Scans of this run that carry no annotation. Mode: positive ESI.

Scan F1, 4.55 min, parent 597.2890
{496.2794, 100}
{466.2521, 79}
{274.0861, 57}
{313.1213, 40}
{144.0982, 32}
{555.3637, 29}
{344.9815, 28}
{72.0824, 28}
{144.1060, 27}
{285.1911, 26}
{549.2843, 26}
{586.8087, 24}
{363.0902, 23}
{583.8760, 23}
{436.2552, 22}
{269.1452, 22}
{343.1693, 22}
{423.0890, 22}

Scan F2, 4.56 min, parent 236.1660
{218.1901, 100}
{219.1994, 34}
{162.1257, 26}
{161.1324, 25}
{95.0850, 21}
{218.2078, 21}
{117.0673, 19}
{70.0636, 17}
{110.0618, 16}
{219.1552, 11}
{161.1405, 11}
{130.0869, 10}
{132.9558, 10}
{155.0874, 9}
{222.1248, 9}
{145.1015, 9}
{113.9462, 9}
{151.1161, 9}

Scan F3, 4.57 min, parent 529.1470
{304.0929, 100}
{256.1836, 16}
{196.1332, 14}
{369.2911, 14}
{304.1140, 12}
{335.9125, 12}
{365.0852, 12}
{380.1229, 10}
{177.0635, 10}
{398.6684, 10}
{401.1006, 9}
{256.1977, 9}
{323.2787, 8}
{357.1703, 8}
{401.1246, 8}
{416.1863, 8}
{248.0670, 7}
{499.1483, 7}

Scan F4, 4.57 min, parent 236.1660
{218.1896, 100}
{105.0731, 26}
{70.0666, 25}
{194.9720, 18}
{110.0621, 16}
{95.0937, 16}
{150.0520, 16}
{119.0904, 15}
{146.0992, 15}
{161.1287, 14}
{166.9630, 14}
{138.9661, 12}
{91.0530, 12}
{148.1097, 12}
{79.0608, 10}
{175.1157, 9}
{92.9698, 9}
{93.0711, 8}

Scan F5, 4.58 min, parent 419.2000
{305.1606, 100}
{389.2128, 28}
{192.1454, 16}
{136.1138, 15}
{227.0935, 14}
{338.1737, 13}
{220.1045, 12}
{146.0952, 10}
{320.1455, 10}
{330.1313, 10}
{358.1570, 10}
{390.7517, 10}
{302.0485, 9}
{358.2685, 9}
{172.0745, 8}
{303.1343, 8}
{348.2302, 8}
{361.0305, 8}

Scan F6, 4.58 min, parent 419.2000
{305.1561, 100}
{389.2256, 39}
{305.1430, 35}
{285.0170, 33}
{236.9837, 30}
{259.1554, 27}
{260.1976, 26}
{306.1635, 22}
{112.0481, 20}
{364.1664, 18}
{378.1991, 18}
{247.1057, 18}
{279.2031, 17}
{403.2149, 16}
{384.1245, 15}
{321.1776, 14}
{339.1786, 14}
{376.2589, 14}

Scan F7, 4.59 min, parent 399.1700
{381.1908, 100}
{341.1524, 33}
{341.1679, 24}
{224.2057, 14}
{381.2102, 14}
{382.1868, 14}
{249.0656, 13}
{173.0773, 12}
{205.1280, 11}
{167.1068, 9}
{312.0682, 8}
{382.2092, 8}
{235.1812, 8}
{359.2042, 8}
{192.0838, 7}
{342.1557, 7}
{263.2192, 7}
{222.1073, 7}

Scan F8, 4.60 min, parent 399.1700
{341.1601, 100}
{381.1944, 87}
{381.1804, 63}
{382.1957, 29}
{381.2101, 24}
{337.2004, 15}
{342.1661, 14}
{339.1158, 12}
{382.2104, 10}
{173.0803, 10}
{341.1807, 10}
{235.1145, 9}
{278.9201, 8}
{149.0656, 7}
{227.1132, 7}
{283.1512, 7}
{355.2181, 7}
{183.0717, 7}

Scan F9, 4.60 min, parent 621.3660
{453.1305, 100}
{427.2282, 79}
{592.1937, 74}
{355.1323, 48}
{425.9223, 44}
{404.0218, 42}
{603.4166, 41}
{282.1398, 38}
{480.2213, 37}
{213.0889, 36}
{464.1026, 35}
{610.8212, 35}
{529.4624, 33}
{368.1445, 32}
{380.2566, 32}
{137.0906, 31}
{448.0056, 31}
{143.1185, 30}

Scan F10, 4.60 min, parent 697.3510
{678.1707, 100}
{560.8434, 75}
{630.3007, 63}
{228.0864, 58}
{559.1571, 57}
{584.5560, 54}
{217.0723, 52}
{349.0658, 36}
{515.5550, 31}
{547.6819, 31}
{566.7511, 30}
{617.8503, 30}
{652.2558, 30}
{351.1806, 29}
{582.6943, 29}
{571.2886, 28}
{329.1836, 27}
{547.5423, 27}

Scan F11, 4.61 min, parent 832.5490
{832.5569, 100}
{783.2621, 4}
{385.0985, 3}
{788.2790, 3}
{713.2582, 3}
{710.7322, 3}
{828.1647, 3}
{656.1561, 3}
{811.8879, 3}
{427.2095, 2}
{112.0470, 2}
{602.2614, 2}
{685.2159, 2}
{621.1646, 2}
{323.7404, 2}
{362.1525, 2}
{745.2208, 2}
{530.0872, 2}

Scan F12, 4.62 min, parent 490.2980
{133.0879, 100}
{89.0599, 79}
{147.1057, 62}
{103.0776, 37}
{490.2986, 36}
{157.0573, 35}
{461.2417, 33}
{87.0500, 26}
{177.1132, 23}
{233.1106, 23}
{431.2017, 21}
{389.1407, 21}
{131.0814, 19}
{143.0860, 18}
{449.1997, 18}
{96.0822, 18}
{212.1792, 17}
{325.1932, 16}

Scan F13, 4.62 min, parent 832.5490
{832.5507, 100}
{825.1301, 5}
{471.1902, 2}
{650.1364, 2}
{642.2925, 2}
{785.2372, 2}
{694.7809, 2}
{397.2078, 2}
{766.1938, 2}
{769.7607, 2}
{770.5416, 2}
{819.0270, 2}
{739.8240, 2}
{181.0536, 2}
{756.2862, 2}
{374.1436, 2}
{659.6168, 2}
{704.5278, 2}

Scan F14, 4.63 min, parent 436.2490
{196.1718, 100}
{287.0616, 94}
{370.1836, 81}
{327.1294, 70}
{211.0358, 69}
{120.9955, 67}
{209.1304, 65}
{268.1473, 63}
{304.1351, 54}
{236.1704, 50}
{143.0861, 46}
{263.1293, 46}
{391.1850, 46}
{222.1913, 44}
{278.1180, 44}
{301.1282, 44}
{306.7226, 44}
{310.1514, 44}

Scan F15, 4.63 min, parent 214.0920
{186.0905, 100}
{186.0999, 29}
{187.0939, 15}
{92.0536, 9}
{158.0944, 8}
{157.0916, 6}
{168.0816, 5}
{158.1025, 5}
{131.0726, 5}
{186.1467, 5}
{191.0267, 4}
{91.9097, 4}
{143.0675, 4}
{157.0806, 4}
{196.0759, 4}
{90.9038, 4}
{155.0818, 4}
{158.1267, 4}

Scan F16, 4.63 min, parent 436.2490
{244.2030, 100}
{70.0755, 81}
{419.2738, 66}
{207.1569, 61}
{418.2782, 61}
{239.0636, 49}
{164.9352, 47}
{272.1401, 46}
{300.1669, 46}
{388.1553, 46}
{248.1533, 44}
{267.0742, 44}
{379.2076, 44}
{327.1821, 42}
{217.1113, 41}
{337.2126, 41}
{420.2576, 41}
{131.0657, 39}

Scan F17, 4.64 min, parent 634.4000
{532.8353, 100}
{567.2139, 40}
{133.0825, 31}
{562.3777, 30}
{562.2943, 26}
{161.1297, 25}
{393.2494, 24}
{201.1080, 23}
{247.0342, 21}
{607.1711, 21}
{570.1205, 18}
{590.1703, 18}
{271.1751, 17}
{609.3187, 17}
{625.7536, 17}
{442.1974, 16}
{151.0765, 15}
{552.9329, 15}

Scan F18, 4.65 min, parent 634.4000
{133.0847, 100}
{458.0626, 25}
{287.1917, 24}
{612.2919, 19}
{131.0722, 18}
{514.2427, 17}
{444.1395, 15}
{505.2122, 14}
{616.2787, 13}
{302.0816, 13}
{99.0833, 12}
{352.1968, 12}
{506.8127, 12}
{593.2180, 12}
{219.1064, 12}
{253.0746, 12}
{294.1817, 12}
{307.1543, 12}

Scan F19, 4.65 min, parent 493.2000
{112.1166, 100}
{343.1423, 77}
{268.0231, 74}
{280.1227, 72}
{370.0219, 69}
{396.1776, 55}
{136.0490, 52}
{87.0473, 51}
{238.9981, 51}
{315.1011, 51}
{307.0246, 48}
{342.1766, 46}
{166.0260, 42}
{171.0562, 42}
{449.2863, 42}
{253.1008, 40}
{253.1374, 40}
{389.2595, 38}

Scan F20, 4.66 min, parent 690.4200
{690.4292, 100}
{374.0569, 7}
{435.3145, 7}
{129.1058, 5}
{633.3110, 5}
{642.7247, 4}
{586.2744, 4}
{646.4130, 4}
{413.1547, 3}
{121.0860, 3}
{584.2146, 3}
{451.1147, 3}
{435.0665, 3}
{393.1631, 3}
{409.1215, 3}
{456.1018, 3}
{492.6892, 3}
{688.8859, 3}

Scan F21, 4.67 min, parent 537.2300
{436.8190, 100}
{334.1227, 48}
{351.0888, 48}
{450.1031, 44}
{491.1667, 39}
{183.0760, 35}
{318.2127, 35}
{341.1818, 35}
{472.2589, 34}
{215.1047, 32}
{497.0809, 32}
{341.0683, 30}
{420.1925, 28}
{492.2165, 24}
{421.2975, 23}
{159.0747, 22}
{165.1104, 22}
{228.1690, 22}

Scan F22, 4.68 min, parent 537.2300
{537.2236, 100}
{345.1707, 90}
{295.0634, 74}
{397.3158, 50}
{318.2064, 47}
{470.0762, 44}
{519.2281, 42}
{340.1040, 40}
{259.1196, 38}
{168.1444, 35}
{325.1161, 34}
{465.8111, 34}
{383.1941, 32}
{469.7328, 32}
{506.8799, 31}
{474.9768, 30}
{408.1645, 28}
{140.0764, 27}

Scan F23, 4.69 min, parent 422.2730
{236.1625, 100}
{70.0721, 75}
{382.2091, 65}
{405.0949, 63}
{112.0863, 59}
{332.0232, 59}
{422.2671, 59}
{329.1433, 56}
{173.1856, 51}
{247.1293, 51}
{295.1603, 51}
{320.9472, 46}
{266.9954, 41}
{291.1763, 41}
{324.1467, 41}
{251.0873, 39}
{405.2547, 38}
{200.1095, 37}

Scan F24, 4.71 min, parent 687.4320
{687.4422, 100}
{474.7002, 11}
{657.4175, 10}
{579.3455, 10}
{621.3004, 9}
{670.1439, 6}
{245.1555, 5}
{474.9096, 5}
{208.0791, 4}
{607.1358, 4}
{581.7826, 4}
{592.6810, 4}
{606.9720, 4}
{614.7767, 4}
{647.0930, 4}
{458.1357, 4}
{526.9573, 4}
{430.0958, 4}

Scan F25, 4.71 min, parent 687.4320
{687.4396, 100}
{623.7867, 5}
{579.8939, 4}
{588.0041, 4}
{502.2336, 4}
{652.3573, 4}
{535.7108, 4}
{599.2549, 4}
{682.3609, 3}
{282.0963, 3}
{401.1771, 3}
{373.1760, 3}
{652.2966, 3}
{237.0925, 3}
{307.0688, 3}
{471.2437, 3}
{666.4165, 3}
{422.1219, 3}

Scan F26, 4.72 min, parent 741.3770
{682.3886, 100}
{725.4225, 47}
{710.2811, 41}
{537.0746, 38}
{656.8760, 30}
{174.0971, 28}
{370.1881, 28}
{456.2566, 26}
{670.4223, 26}
{684.8924, 25}
{491.2848, 23}
{663.2122, 22}
{711.2301, 22}
{409.2390, 21}
{698.3235, 21}
{201.1272, 20}
{566.2681, 20}
{567.1158, 20}

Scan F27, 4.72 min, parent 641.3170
{365.2902, 100}
{597.1661, 100}
{305.1366, 96}
{239.1207, 89}
{623.1366, 80}
{623.3270, 77}
{494.1512, 75}
{133.0885, 73}
{527.7990, 73}
{577.0919, 73}
{594.6919, 70}
{268.1541, 68}
{540.0325, 68}
{467.1142, 64}
{515.1611, 64}
{570.3394, 64}
{170.1258, 61}
{633.8199, 61}

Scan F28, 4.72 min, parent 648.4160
{365.1934, 100}
{491.2818, 66}
{399.0970, 62}
{370.0956, 45}
{334.2170, 43}
{311.1068, 39}
{591.3295, 39}
{452.3129, 38}
{449.3147, 37}
{329.1214, 36}
{310.1937, 32}
{394.1201, 32}
{548.7504, 32}
{561.3585, 32}
{562.7717, 32}
{562.9833, 32}
{339.0673, 30}
{519.1182, 30}

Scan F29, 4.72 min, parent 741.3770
{513.3668, 100}
{608.7938, 99}
{571.2191, 55}
{82.9540, 49}
{596.4113, 48}
{731.6588, 48}
{315.1505, 41}
{643.0311, 41}
{723.3281, 41}
{470.1601, 35}
{567.1580, 35}
{414.2535, 32}
{615.3637, 32}
{639.2067, 32}
{733.3041, 32}
{548.4842, 30}
{365.1744, 29}
{427.2969, 29}

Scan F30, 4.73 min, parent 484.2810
{205.1407, 100}
{147.0674, 44}
{140.0713, 43}
{299.1441, 40}
{189.0402, 39}
{442.2850, 39}
{309.1978, 38}
{241.1827, 35}
{372.0476, 34}
{414.7750, 34}
{441.3281, 32}
{440.2316, 29}
{224.1403, 28}
{339.1906, 28}
{128.0665, 26}
{249.1485, 26}
{352.1938, 26}
{274.0669, 25}

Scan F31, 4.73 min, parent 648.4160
{648.4108, 100}
{587.0882, 46}
{525.6971, 32}
{447.2937, 29}
{311.1293, 25}
{574.3020, 24}
{367.1987, 22}
{529.2909, 21}
{599.1937, 21}
{624.7063, 21}
{460.2101, 19}
{365.2017, 17}
{444.0609, 17}
{562.9608, 17}
{596.2002, 17}
{423.1389, 17}
{505.3239, 17}
{616.4752, 17}

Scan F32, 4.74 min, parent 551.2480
{551.2561, 100}
{204.1051, 29}
{495.2467, 21}
{528.8145, 20}
{365.2165, 19}
{354.0746, 18}
{439.3749, 18}
{259.1210, 17}
{493.2812, 17}
{449.9930, 16}
{241.1293, 16}
{340.1615, 15}
{417.0858, 15}
{514.1900, 15}
{528.8312, 15}
{479.2467, 14}
{521.2347, 14}
{291.1343, 13}

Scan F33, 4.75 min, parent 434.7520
{294.2492, 100}
{419.2000, 81}
{322.2502, 75}
{240.1359, 73}
{373.1864, 73}
{391.1620, 71}
{228.1362, 68}
{240.2039, 68}
{265.0564, 68}
{337.2659, 61}
{255.1718, 59}
{389.1956, 56}
{100.1178, 54}
{417.1866, 54}
{257.1619, 49}
{278.2398, 47}
{373.9829, 47}
{407.2005, 47}

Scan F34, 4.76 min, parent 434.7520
{353.8119, 100}
{114.1004, 89}
{370.7451, 83}
{322.2604, 78}
{409.2427, 72}
{399.3075, 67}
{352.1646, 65}
{200.0514, 61}
{352.8563, 61}
{162.0987, 59}
{179.1540, 59}
{360.1696, 59}
{294.0954, 57}
{363.0666, 54}
{372.3340, 54}
{395.0054, 54}
{389.1752, 52}
{196.1684, 48}

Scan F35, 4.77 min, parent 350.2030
{237.1111, 100}
{333.1765, 92}
{333.1645, 87}
{79.0549, 79}
{343.6586, 75}
{235.0934, 72}
{220.1682, 70}
{314.1480, 70}
{309.1348, 63}
{222.7974, 55}
{290.2139, 54}
{186.0589, 49}
{320.2051, 48}
{232.0863, 46}
{224.1663, 45}
{110.0713, 43}
{249.0709, 43}
{309.1746, 43}

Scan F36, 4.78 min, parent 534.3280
{241.8493, 100}
{89.0608, 60}
{418.1566, 51}
{147.0979, 41}
{103.0755, 40}
{133.0914, 40}
{104.0803, 34}
{239.1566, 32}
{487.3632, 32}
{456.2629, 30}
{401.1322, 29}
{473.2463, 27}
{213.1463, 27}
{323.0094, 27}
{388.1556, 27}
{475.8221, 27}
{134.0904, 26}
{175.9913, 24}

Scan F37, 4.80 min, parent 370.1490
{142.1240, 100}
{222.9985, 100}
{223.1342, 98}
{247.1422, 85}
{251.1023, 80}
{240.1587, 78}
{111.0481, 76}
{221.0531, 73}
{352.2076, 71}
{191.0358, 68}
{310.2023, 68}
{335.0915, 68}
{95.0513, 66}
{325.1964, 63}
{95.0903, 61}
{123.1240, 61}
{209.0656, 61}
{281.1297, 61}

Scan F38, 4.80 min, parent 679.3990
{133.0865, 100}
{240.1293, 29}
{177.1187, 22}
{89.0619, 19}
{215.1679, 16}
{221.1155, 14}
{177.1100, 14}
{87.0476, 13}
{365.1992, 12}
{429.1410, 12}
{221.1378, 11}
{328.1041, 10}
{643.3939, 10}
{661.3709, 10}
{309.1030, 10}
{560.3466, 9}
{134.0981, 8}
{608.9539, 8}

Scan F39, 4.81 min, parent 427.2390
{393.1465, 100}
{114.0972, 83}
{298.1805, 76}
{227.1755, 72}
{114.0905, 60}
{228.1554, 55}
{208.1311, 43}
{351.2165, 43}
{281.0748, 39}
{343.0514, 38}
{347.2278, 35}
{219.1114, 34}
{280.1924, 33}
{210.1481, 30}
{96.0842, 27}
{207.1089, 27}
{281.2196, 27}
{333.2091, 27}

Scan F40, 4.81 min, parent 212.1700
{130.1237, 100}
{95.0864, 99}
{196.1144, 29}
{67.0568, 20}
{83.0881, 17}
{93.0712, 14}
{71.0502, 11}
{197.1175, 11}
{182.0970, 10}
{55.0547, 8}
{113.0958, 7}
{83.0813, 6}
{196.1255, 6}
{96.0896, 6}
{112.1086, 5}
{131.1300, 5}
{93.0817, 4}
{112.1136, 4}

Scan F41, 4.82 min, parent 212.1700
{95.0862, 100}
{130.1242, 91}
{197.1201, 30}
{95.0917, 28}
{196.1121, 27}
{83.0864, 25}
{96.0910, 12}
{67.0538, 9}
{182.0964, 9}
{69.0746, 8}
{131.1241, 7}
{170.1010, 6}
{55.0585, 6}
{93.0690, 6}
{112.1161, 6}
{210.1259, 5}
{91.0535, 5}
{55.0516, 5}

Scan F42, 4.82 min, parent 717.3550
{574.3220, 100}
{121.0357, 49}
{506.1664, 37}
{595.9250, 37}
{708.7551, 37}
{385.1605, 33}
{585.1652, 31}
{705.0150, 27}
{549.7386, 26}
{529.7834, 23}
{205.0426, 22}
{268.1686, 22}
{422.2972, 21}
{485.4680, 21}
{531.6522, 21}
{606.6316, 21}
{630.2446, 21}
{645.9100, 21}

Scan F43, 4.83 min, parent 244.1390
{226.1595, 100}
{211.1386, 23}
{227.1619, 18}
{173.1215, 14}
{160.1218, 9}
{131.0771, 8}
{210.1361, 8}
{196.1132, 7}
{85.0429, 6}
{174.0926, 5}
{132.0266, 5}
{215.1380, 5}
{183.0510, 5}
{105.0341, 5}
{107.0564, 4}
{106.0444, 4}
{159.0721, 4}
{203.0299, 4}

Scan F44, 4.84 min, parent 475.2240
{245.0798, 100}
{286.9923, 83}
{261.1012, 69}
{378.2543, 69}
{414.0847, 66}
{211.1589, 61}
{306.1575, 49}
{334.1784, 43}
{401.1833, 43}
{305.1606, 42}
{307.0594, 40}
{247.1599, 39}
{289.2109, 39}
{317.0857, 39}
{286.1886, 38}
{243.1163, 34}
{388.1913, 34}
{439.1051, 34}

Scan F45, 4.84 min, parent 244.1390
{226.1620, 100}
{163.0910, 21}
{235.8743, 14}
{211.1443, 14}
{112.9726, 11}
{197.1247, 11}
{139.0670, 11}
{186.1094, 10}
{196.1061, 10}
{230.0367, 10}
{235.1283, 9}
{148.0821, 9}
{130.0773, 8}
{200.1397, 8}
{214.1656, 8}
{181.1381, 7}
{210.1446, 7}
{77.0437, 7}

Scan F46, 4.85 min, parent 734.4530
{734.4627, 100}
{726.7357, 3}
{718.7031, 3}
{601.1324, 2}
{720.8136, 2}
{493.2759, 2}
{358.1690, 2}
{610.2051, 2}
{698.3106, 1}
{603.3691, 1}
{698.3472, 1}
{343.1145, 1}
{522.2993, 1}
{283.1680, 1}
{492.2553, 1}
{690.1330, 1}
{473.1815, 1}
{248.0690, 1}

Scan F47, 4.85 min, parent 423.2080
{365.1985, 100}
{210.0847, 69}
{114.0914, 67}
{140.0627, 62}
{306.1013, 44}
{321.1015, 44}
{93.0721, 42}
{405.2733, 36}
{352.7503, 34}
{137.0694, 33}
{361.2008, 32}
{235.1788, 30}
{265.0638, 30}
{267.0939, 29}
{286.1999, 29}
{374.2435, 29}
{208.0616, 28}
{362.1853, 28}

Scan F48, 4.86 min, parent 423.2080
{365.2046, 100}
{338.2031, 96}
{201.0799, 88}
{347.1998, 86}
{209.0871, 85}
{229.0899, 82}
{423.2088, 78}
{365.1868, 67}
{312.1852, 57}
{280.1623, 49}
{323.2427, 45}
{295.1952, 43}
{405.2299, 43}
{236.0368, 42}
{112.1122, 40}
{123.0148, 40}
{255.0994, 40}
{208.0661, 39}

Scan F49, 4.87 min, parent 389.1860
{347.1666, 100}
{178.0655, 18}
{178.1335, 17}
{287.1315, 17}
{216.1132, 16}
{349.2192, 14}
{231.1451, 13}
{183.0330, 12}
{346.2463, 12}
{195.1245, 11}
{271.1878, 11}
{245.1350, 11}
{275.0753, 10}
{137.0629, 9}
{278.1740, 9}
{303.1555, 9}
{215.0720, 9}
{225.0530, 9}

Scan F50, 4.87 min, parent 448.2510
{378.8935, 100}
{261.0936, 88}
{93.0791, 75}
{394.0717, 69}
{163.1177, 66}
{283.1762, 64}
{225.1914, 57}
{437.3718, 55}
{365.2052, 54}
{413.2939, 51}
{223.0593, 49}
{246.0486, 48}
{380.4450, 48}
{391.2377, 43}
{233.0769, 40}
{261.1111, 37}
{315.6781, 37}
{179.1169, 36}

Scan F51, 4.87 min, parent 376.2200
{294.1698, 100}
{276.1671, 68}
{269.1681, 36}
{295.1687, 20}
{332.1285, 18}
{226.1325, 18}
{149.0271, 15}
{277.1572, 15}
{256.2122, 14}
{376.2237, 14}
{277.1693, 13}
{258.1422, 12}
{358.2318, 12}
{276.1507, 11}
{358.2436, 11}
{278.1403, 8}
{295.1855, 7}
{137.0599, 7}

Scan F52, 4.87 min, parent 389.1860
{389.1850, 100}
{347.1670, 48}
{147.0506, 45}
{332.0460, 41}
{151.0464, 35}
{114.0907, 34}
{174.9583, 31}
{161.0309, 26}
{326.2735, 24}
{329.0805, 24}
{107.0844, 22}
{219.0267, 22}
{357.2946, 21}
{207.0702, 20}
{341.2480, 20}
{371.2007, 20}
{209.1701, 20}
{191.0685, 19}

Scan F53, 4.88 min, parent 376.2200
{294.1729, 100}
{258.1504, 35}
{276.1478, 29}
{358.2382, 18}
{276.1588, 15}
{292.1003, 12}
{241.2603, 12}
{268.8776, 11}
{295.1740, 11}
{247.1476, 10}
{225.1620, 9}
{196.0277, 9}
{300.1153, 9}
{359.2112, 9}
{250.0695, 8}
{296.2056, 8}
{351.1590, 8}
{172.1356, 8}

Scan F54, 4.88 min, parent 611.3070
{253.0600, 100}
{345.1565, 100}
{338.2567, 70}
{287.1069, 64}
{210.0688, 62}
{128.0759, 59}
{182.0826, 48}
{394.7951, 48}
{462.2290, 48}
{594.4054, 48}
{229.0937, 46}
{233.1009, 46}
{276.0819, 45}
{300.0349, 45}
{365.0801, 43}
{416.1818, 43}
{435.3129, 43}
{555.3566, 43}

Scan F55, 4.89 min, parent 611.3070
{376.6541, 100}
{589.2729, 63}
{594.2680, 45}
{312.0059, 39}
{120.0828, 34}
{98.1019, 33}
{375.0127, 32}
{457.2095, 32}
{467.9439, 28}
{239.0098, 24}
{398.0850, 24}
{525.1678, 24}
{86.0998, 23}
{383.1981, 22}
{485.9252, 22}
{463.2349, 21}
{605.1289, 21}
{233.0832, 20}

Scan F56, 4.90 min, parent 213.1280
{199.1346, 100}
{88.0783, 31}
{199.1471, 27}
{170.0967, 22}
{198.1258, 18}
{91.0557, 18}
{183.1064, 17}
{171.0993, 12}
{109.1026, 11}
{171.0872, 11}
{69.0745, 11}
{129.0751, 11}
{79.0528, 10}
{157.0927, 10}
{181.0875, 10}
{145.0878, 9}
{185.1192, 9}
{115.0949, 8}

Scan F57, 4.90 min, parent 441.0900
{246.0498, 100}
{100.1138, 20}
{297.2670, 15}
{292.1823, 12}
{197.1768, 10}
{311.2367, 10}
{341.2462, 10}
{114.0924, 10}
{381.1595, 10}
{218.0627, 9}
{312.2459, 9}
{171.1146, 9}
{227.1724, 9}
{107.0462, 9}
{241.1911, 9}
{128.1076, 8}
{187.0378, 8}
{210.1523, 8}

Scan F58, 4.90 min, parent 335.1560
{149.0240, 100}
{121.0314, 25}
{160.9918, 24}
{275.1666, 17}
{318.1020, 15}
{260.0634, 14}
{317.2257, 14}
{290.1045, 13}
{207.0786, 11}
{249.0475, 10}
{295.2104, 9}
{236.1645, 9}
{135.0829, 8}
{191.0323, 8}
{160.9808, 8}
{233.1563, 8}
{158.0733, 7}
{199.0802, 7}

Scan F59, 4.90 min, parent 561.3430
{434.2622, 100}
{489.3796, 86}
{249.2086, 77}
{251.1553, 77}
{391.9113, 75}
{259.1399, 70}
{479.1558, 68}
{221.0836, 64}
{383.7471, 64}
{552.4417, 64}
{278.0886, 57}
{323.8639, 57}
{352.1826, 57}
{506.9952, 57}
{520.0511, 57}
{475.1142, 55}
{394.9454, 52}
{185.0831, 50}

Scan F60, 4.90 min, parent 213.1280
{84.9620, 100}
{88.0743, 93}
{197.1262, 92}
{93.0789, 86}
{171.1035, 78}
{198.1246, 78}
{199.1359, 69}
{170.1062, 68}
{183.1022, 65}
{155.0843, 50}
{85.1019, 44}
{114.0886, 43}
{168.0878, 34}
{144.0877, 30}
{171.0939, 30}
{154.8493, 28}
{213.1266, 28}
{115.0768, 27}

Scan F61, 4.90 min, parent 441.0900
{246.0531, 100}
{218.0544, 11}
{201.0582, 9}
{196.1744, 8}
{114.0948, 6}
{114.0877, 6}
{184.1729, 5}
{146.0329, 4}
{423.2879, 4}
{259.0534, 4}
{210.1471, 4}
{390.0894, 4}
{201.0434, 3}
{128.1105, 3}
{191.1757, 3}
{297.2581, 3}
{216.0406, 3}
{348.1054, 3}

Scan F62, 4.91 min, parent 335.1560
{149.0249, 100}
{160.9947, 67}
{278.0686, 26}
{210.0692, 19}
{172.0916, 17}
{100.1207, 16}
{295.2080, 13}
{209.0875, 12}
{275.1526, 10}
{249.0435, 10}
{274.1432, 10}
{295.1540, 10}
{318.1030, 9}
{179.0946, 9}
{307.2521, 9}
{201.1022, 8}
{262.0767, 8}
{131.0756, 7}

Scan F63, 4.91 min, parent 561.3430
{346.0384, 100}
{281.1201, 73}
{489.3685, 71}
{512.8607, 71}
{177.1116, 67}
{434.3146, 65}
{139.0555, 64}
{420.0266, 60}
{529.2878, 60}
{539.8576, 56}
{547.3458, 56}
{217.1401, 51}
{432.8106, 51}
{288.9350, 47}
{416.2187, 47}
{229.0720, 45}
{304.2114, 45}
{429.1888, 45}

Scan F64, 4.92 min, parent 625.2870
{498.2469, 100}
{184.0704, 74}
{376.1129, 69}
{227.1815, 66}
{520.1813, 65}
{416.1577, 58}
{381.1307, 55}
{424.3316, 54}
{405.1701, 52}
{473.5686, 52}
{592.1772, 51}
{230.0513, 49}
{431.1905, 49}
{604.3899, 49}
{509.1597, 45}
{100.0782, 43}
{333.1056, 43}
{616.1688, 43}

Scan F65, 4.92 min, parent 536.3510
{464.8311, 100}
{251.0655, 78}
{391.0157, 60}
{407.7929, 59}
{464.3294, 58}
{536.3494, 51}
{294.7101, 41}
{473.3676, 37}
{472.8653, 36}
{527.8616, 34}
{135.0615, 32}
{210.1506, 32}
{268.0923, 30}
{344.2604, 30}
{422.1522, 30}
{519.2891, 30}
{472.8424, 29}
{465.3259, 25}

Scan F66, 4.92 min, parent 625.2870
{498.8447, 100}
{584.7540, 81}
{547.1865, 56}
{120.0834, 53}
{450.1075, 52}
{519.2877, 49}
{413.3501, 48}
{521.7650, 48}
{255.9890, 47}
{254.1572, 46}
{490.9071, 44}
{585.2479, 41}
{337.0588, 35}
{562.3268, 33}
{383.2525, 32}
{416.1102, 32}
{507.5731, 32}
{543.2520, 32}

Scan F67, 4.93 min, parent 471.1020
{246.0499, 100}
{217.0546, 28}
{218.0627, 15}
{256.2044, 11}
{275.2131, 11}
{427.3497, 11}
{257.1471, 11}
{350.6762, 10}
{248.1371, 10}
{454.3187, 8}
{228.1681, 8}
{226.1926, 7}
{148.1246, 7}
{180.0338, 7}
{227.1746, 7}
{337.0021, 7}
{259.0913, 6}
{279.1627, 6}

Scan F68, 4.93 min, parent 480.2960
{115.0518, 100}
{407.7834, 97}
{451.1361, 95}
{407.8153, 80}
{114.0882, 78}
{408.2977, 77}
{279.1320, 75}
{351.7331, 75}
{408.2810, 70}
{131.1154, 69}
{446.2618, 67}
{364.2460, 62}
{408.7357, 62}
{344.2026, 60}
{462.3155, 60}
{193.0859, 58}
{357.9694, 58}
{424.1937, 56}

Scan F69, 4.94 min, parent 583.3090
{416.1088, 100}
{415.2572, 99}
{354.9000, 71}
{288.1054, 66}
{295.1613, 59}
{566.2231, 59}
{435.2617, 57}
{426.9840, 56}
{547.3734, 53}
{569.3446, 53}
{462.9978, 49}
{114.1021, 47}
{246.1456, 47}
{452.3780, 47}
{562.1805, 43}
{365.1920, 41}
{373.2033, 39}
{394.2260, 37}

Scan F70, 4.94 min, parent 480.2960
{351.2509, 100}
{295.2029, 92}
{399.2774, 72}
{342.2590, 49}
{114.0943, 38}
{351.7523, 34}
{341.2465, 34}
{331.2652, 32}
{351.7348, 30}
{279.1996, 29}
{301.0359, 29}
{343.2339, 28}
{121.0676, 28}
{296.2344, 27}
{463.2712, 26}
{248.0173, 26}
{418.2424, 25}
{265.2293, 25}

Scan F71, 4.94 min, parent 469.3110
{114.0914, 100}
{268.2162, 41}
{228.1709, 27}
{155.1340, 21}
{210.1500, 17}
{211.1165, 17}
{223.0519, 15}
{246.0618, 14}
{212.1724, 14}
{227.1724, 14}
{368.1319, 13}
{324.7568, 12}
{248.0651, 12}
{324.7780, 12}
{304.1687, 12}
{309.2564, 11}
{224.1330, 11}
{354.6744, 10}

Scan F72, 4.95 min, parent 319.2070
{219.1506, 100}
{220.1538, 12}
{121.0788, 11}
{195.0832, 5}
{123.0673, 4}
{237.1572, 4}
{133.1049, 4}
{151.1026, 4}
{191.1509, 4}
{100.1226, 4}
{238.1588, 4}
{85.0410, 3}
{188.1363, 3}
{213.1253, 3}
{163.9062, 3}
{205.1786, 3}
{121.1067, 3}
{131.0908, 3}

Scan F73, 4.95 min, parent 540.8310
{305.0800, 100}
{484.8611, 79}
{425.7704, 72}
{437.2881, 57}
{519.7457, 57}
{301.0809, 53}
{237.1609, 44}
{424.7447, 44}
{464.1646, 41}
{368.2298, 37}
{484.8363, 37}
{455.1946, 36}
{179.0833, 35}
{226.7905, 35}
{298.1000, 35}
{380.1934, 35}
{498.8015, 35}
{263.1490, 33}

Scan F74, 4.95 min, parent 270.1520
{240.1459, 100}
{145.0286, 89}
{252.1736, 89}
{159.1243, 83}
{199.1359, 65}
{252.1395, 62}
{105.0683, 59}
{171.1204, 58}
{198.1055, 56}
{94.0793, 52}
{157.1025, 52}
{184.1066, 48}
{184.1205, 42}
{198.1214, 42}
{195.1137, 41}
{133.0647, 39}
{147.0896, 39}
{128.9996, 36}

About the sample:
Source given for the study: cover crops
Preparation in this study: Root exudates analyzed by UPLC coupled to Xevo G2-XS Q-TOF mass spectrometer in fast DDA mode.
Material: root exudate
Data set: CoverCrop RootExudates LCMS/MS DDA
